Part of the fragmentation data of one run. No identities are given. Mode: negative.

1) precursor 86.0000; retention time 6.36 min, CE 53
mass/charge:
86.0001 74.4153 56.8523
Relative intensity:
100.00 30.88 30.69

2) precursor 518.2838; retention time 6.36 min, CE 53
mass/charge:
518.2877 81.9536 91.9879 91.9944 79.9578 82.9619 83.9578 501.5062 108.9782 419.3597 215.9530 80.9658 109.0708 83.9530 172.9356 56.9782
Relative intensity:
100.00 75.54 19.95 19.84 17.26 9.21 8.60 7.98 7.38 7.28 7.10 6.79 6.70 6.44 6.28 5.81

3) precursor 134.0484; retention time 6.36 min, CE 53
mass/charge:
134.0486 116.0081 107.0376 88.0398 87.9280
Relative intensity:
100.00 55.66 42.31 33.40 32.42

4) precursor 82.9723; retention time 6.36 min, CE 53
mass/charge:
71.2039 64.7645 57.2752
Relative intensity:
100.00 84.33 81.49

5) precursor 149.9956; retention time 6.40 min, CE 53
mass/charge:
91.9903 149.9964 106.0062 141.1795 64.0216
Relative intensity:
100.00 42.33 28.17 25.90 21.98

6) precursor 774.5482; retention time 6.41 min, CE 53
mass/charge:
78.9594 774.5527 191.0017 169.2149 342.6676
Relative intensity:
100.00 35.55 15.92 14.93 13.04

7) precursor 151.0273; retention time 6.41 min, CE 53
mass/charge:
151.0271 104.0051 91.1777 67.5071 86.1758 106.6020 67.1586 58.6527
Relative intensity:
100.00 70.07 68.65 63.53 62.89 62.21 58.64 55.18

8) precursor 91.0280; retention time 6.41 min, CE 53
mass/charge:
60.1943 69.4835 80.1307 67.0836 68.2767 59.7266
Relative intensity:
100.00 93.02 89.40 83.40 78.86 72.17

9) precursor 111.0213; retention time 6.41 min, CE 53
mass/charge:
91.9895 111.0216 91.9948 77.9756 58.9119 65.9128
Relative intensity:
100.00 91.36 69.48 66.16 57.08 56.01

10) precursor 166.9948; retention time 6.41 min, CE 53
mass/charge:
68.9961 91.9909 159.4260 97.4114 86.4138 150.9656 129.4149 69.4784
Relative intensity:
100.00 87.40 73.73 66.65 66.41 63.82 63.09 55.08

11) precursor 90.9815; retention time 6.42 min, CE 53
mass/charge:
73.8689 51.6544 52.3540
Relative intensity:
100.00 96.34 81.49

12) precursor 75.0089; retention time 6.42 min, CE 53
mass/charge:
75.0094 65.3147 69.2029 53.1139
Relative intensity:
100.00 53.27 52.98 44.51

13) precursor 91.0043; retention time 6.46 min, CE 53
mass/charge:
68.8143 78.4371
Relative intensity:
100.00 90.72

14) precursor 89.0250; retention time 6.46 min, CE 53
mass/charge:
89.0252 71.0140 65.0312
Relative intensity:
100.00 3.75 2.61

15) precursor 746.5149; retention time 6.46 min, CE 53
mass/charge:
78.9594 746.5133 91.9879 91.9945 702.2559 260.8586 375.1831 55.8959
Relative intensity:
100.00 41.99 37.92 36.60 15.50 13.81 12.83 9.21

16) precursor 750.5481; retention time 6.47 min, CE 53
mass/charge:
78.9597 750.5493 91.9912 444.3965 719.5186 79.0203 340.4006 229.0214 112.9030 54.9584
Relative intensity:
100.00 39.84 25.66 22.03 21.89 21.02 20.75 19.29 19.24 16.30

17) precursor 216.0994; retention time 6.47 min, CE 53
mass/charge:
91.9918 72.9525 70.0639 50.9597
Relative intensity:
100.00 19.04 17.93 14.72

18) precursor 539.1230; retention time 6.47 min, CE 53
mass/charge:
91.9920 297.1141 107.0510 96.9616 387.8183
Relative intensity:
100.00 23.46 21.22 15.83 15.08

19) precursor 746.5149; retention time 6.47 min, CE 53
mass/charge:
91.9913 78.9595 254.0573 405.7811 102.0726 147.0725 108.8847 62.8945
Relative intensity:
100.00 53.37 16.25 15.41 12.88 12.81 12.15 10.89

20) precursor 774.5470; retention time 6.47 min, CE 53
mass/charge:
78.9596 91.9884 91.9947 633.4388 106.0951 233.8936
Relative intensity:
100.00 69.97 37.08 20.46 17.86 17.58

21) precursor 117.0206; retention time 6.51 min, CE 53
mass/charge:
73.0298 117.0212 91.9887 56.9892
Relative intensity:
100.00 28.17 27.49 7.99

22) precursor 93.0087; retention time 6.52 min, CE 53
mass/charge:
65.0146 93.0106
Relative intensity:
100.00 99.71

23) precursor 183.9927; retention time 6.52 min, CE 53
mass/charge:
68.9958 69.9991 113.9906 74.0675 78.0555
Relative intensity:
100.00 56.01 16.46 10.31 10.19

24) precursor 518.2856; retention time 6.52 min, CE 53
mass/charge:
518.2899 81.9537 79.9578 91.9885 83.9581 91.9949 82.9614 311.6751 217.8271 218.9221 331.2337 131.1044 61.8875
Relative intensity:
100.00 65.09 18.41 17.98 14.33 12.74 8.32 6.89 6.54 5.85 5.74 5.50 4.79

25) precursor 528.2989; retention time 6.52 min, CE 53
mass/charge:
79.9578 91.9938 91.9878 80.9660 355.9527 76.9123
Relative intensity:
100.00 28.15 15.38 14.86 9.16 7.65

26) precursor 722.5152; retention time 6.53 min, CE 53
mass/charge:
78.9594 722.5168 252.1809 161.0018 243.2759 82.1178 126.9413 71.0214
Relative intensity:
100.00 27.51 13.28 12.25 11.36 11.03 10.83 10.44

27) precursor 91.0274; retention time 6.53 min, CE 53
mass/charge:
62.7634 76.9539 73.4015 72.4562 51.3867
Relative intensity:
100.00 91.50 86.43 84.28 78.66

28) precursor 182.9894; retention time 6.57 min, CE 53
mass/charge:
68.9959 112.9872
Relative intensity:
100.00 19.41

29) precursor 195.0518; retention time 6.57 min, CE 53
mass/charge:
91.9904 91.9959 104.9103 117.0865 77.9913 52.9254
Relative intensity:
100.00 73.83 72.71 60.35 57.52 54.64

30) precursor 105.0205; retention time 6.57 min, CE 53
mass/charge:
91.9929 105.0204 91.9864 51.0320 59.0142
Relative intensity:
100.00 57.28 26.44 15.39 14.48

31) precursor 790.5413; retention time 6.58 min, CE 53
mass/charge:
78.9594 91.9879 91.9945 790.5435 541.3110 780.0446 83.0974 515.8071 356.1833 140.1705 108.0850 57.9404
Relative intensity:
100.00 56.59 48.36 29.61 18.73 18.55 17.66 17.55 17.10 15.36 13.64 11.19

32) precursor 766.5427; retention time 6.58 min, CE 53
mass/charge:
78.9597 91.9896 364.6892 281.2684 252.1872
Relative intensity:
100.00 44.12 24.05 23.75 21.91

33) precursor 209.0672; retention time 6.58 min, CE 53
mass/charge:
91.9888 93.0548 140.8289 77.9954
Relative intensity:
100.00 36.28 28.96 26.54

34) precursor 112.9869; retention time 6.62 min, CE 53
mass/charge:
68.9958 91.9939 91.9880
Relative intensity:
100.00 7.14 4.75

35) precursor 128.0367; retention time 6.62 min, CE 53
mass/charge:
128.0368 91.9887 91.9948 70.9244
Relative intensity:
100.00 40.80 22.46 12.46

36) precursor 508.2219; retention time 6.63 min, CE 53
mass/charge:
79.9578 91.9919 80.9657 508.2227 328.1595 270.9169 113.8459 106.9817 61.9893 53.9442
Relative intensity:
100.00 39.48 11.28 9.98 9.74 7.15 6.60 6.06 5.01 4.66

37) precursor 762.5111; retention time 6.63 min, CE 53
mass/charge:
78.9594 91.9929 762.5110 747.9649 497.2179 146.9812 106.8548
Relative intensity:
100.00 70.07 26.61 14.05 13.43 11.74 10.56

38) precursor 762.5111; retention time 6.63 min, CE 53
mass/charge:
91.9922 78.9594 450.4649 569.2495 407.4820 207.1075 95.0927 60.9416
Relative intensity:
100.00 91.36 18.54 18.26 17.07 16.39 14.76 13.50

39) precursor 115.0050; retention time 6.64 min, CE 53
mass/charge:
56.7140 110.2205 94.8593 110.9594 67.7585 69.4250 83.3562 76.2038 63.5598
Relative intensity:
100.00 98.68 98.00 95.95 94.53 93.12 87.70 86.23 85.69

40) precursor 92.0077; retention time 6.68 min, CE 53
mass/charge:
62.0765 86.5841 86.6773 58.8471 50.8048
Relative intensity:
100.00 99.07 96.53 87.40 81.49

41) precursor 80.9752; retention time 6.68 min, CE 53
mass/charge:
69.1673 53.7486 59.7193
Relative intensity:
100.00 97.07 90.39

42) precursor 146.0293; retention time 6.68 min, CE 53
mass/charge:
91.9925 107.6965 95.2481 71.5663 75.4738 85.7095 68.0488
Relative intensity:
100.00 17.57 16.67 15.34 13.34 12.83 11.74

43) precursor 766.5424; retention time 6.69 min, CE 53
mass/charge:
78.9594 582.3762 494.5250 91.9938
Relative intensity:
100.00 25.66 23.47 19.45

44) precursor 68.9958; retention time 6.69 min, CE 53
mass/charge:
66.6839
Relative intensity:
100.00

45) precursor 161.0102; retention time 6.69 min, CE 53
mass/charge:
91.9908 126.7952 83.8166 148.6040 64.4438 108.9432 104.8956
Relative intensity:
100.00 76.27 72.41 70.65 69.53 64.99 62.74

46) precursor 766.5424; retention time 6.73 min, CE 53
mass/charge:
78.9594 91.9893 766.5426 283.2662 456.1843 260.2034 542.9209 71.0681
Relative intensity:
100.00 42.41 32.47 12.83 11.57 10.52 10.22 8.35

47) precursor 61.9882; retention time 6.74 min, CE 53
mass/charge:
61.9884 50.0263
Relative intensity:
100.00 0.51

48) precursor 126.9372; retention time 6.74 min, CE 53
mass/charge:
91.9898 82.9466 96.9146 56.2354 88.2737 111.1773
Relative intensity:
100.00 55.03 15.30 14.87 14.61 14.05

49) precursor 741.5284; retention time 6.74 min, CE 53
mass/charge:
78.9596 741.5288 279.2274 162.8531 472.7977 226.8244 105.8591 62.9640
Relative intensity:
100.00 48.93 13.75 13.26 13.23 11.71 11.11 10.64

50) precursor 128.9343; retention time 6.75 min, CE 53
mass/charge:
84.9437 76.9964 80.4283 71.5232 98.6098 57.0454 90.7464 62.7458 66.7420 64.6071 54.1129
Relative intensity:
100.00 65.97 62.06 53.71 53.56 51.90 49.46 45.12 44.92 44.43 40.19

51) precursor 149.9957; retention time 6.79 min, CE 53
mass/charge:
91.9917 149.9964 119.3056 91.8574 73.3948 67.2607
Relative intensity:
100.00 22.63 16.86 15.75 12.68 12.15

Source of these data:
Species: Mus musculus
Instrument: Thermo Q Exactive Orbitrap
Study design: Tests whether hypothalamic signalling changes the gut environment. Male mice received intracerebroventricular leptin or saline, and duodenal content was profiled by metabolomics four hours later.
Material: duodenum intestinal content
Time: 4 h after injection
Treatment: vehicle (saline)
Sample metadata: treatment group: Vehicle; chromatography: HILIC; Merck SeQuant ZIC-HILIC (150 x 2.1 mm, 5 µm)
Data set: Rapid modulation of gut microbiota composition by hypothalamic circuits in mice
